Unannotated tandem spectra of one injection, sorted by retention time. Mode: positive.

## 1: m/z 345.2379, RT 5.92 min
mz: [80.9482, 90.9767, 91.8880, 91.8906, 93.0697, 96.1073, 97.0648, 106.9627, 119.0859, 126.9585, 146.9715, 158.1211, 165.0911, 181.0231, 305.2085, 345.2379]
intensity: [1, 1, 1, 2, 1, 1, 1, 1, 2, 1, 1, 1, 1, 1, 1, 100]

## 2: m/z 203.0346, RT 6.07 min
mz: [54.0286, 58.0048, 71.0496, 76.0506, 81.9709, 86.0967, 90.9768, 91.8881, 91.8911, 104.8898, 113.9642, 126.0553, 147.0453, 162.9074, 187.0973, 203.0345]
intensity: [5, 6, 6, 5, 6, 9, 9, 15, 13, 6, 9, 9, 6, 10, 9, 100]

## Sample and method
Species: Homo sapiens
Acquired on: Q Exactive
Preparation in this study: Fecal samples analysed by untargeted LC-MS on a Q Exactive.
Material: feces
Clinical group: inflammatory bowel disease
Title: IBD Stool Samples Metabolomics
Keywords: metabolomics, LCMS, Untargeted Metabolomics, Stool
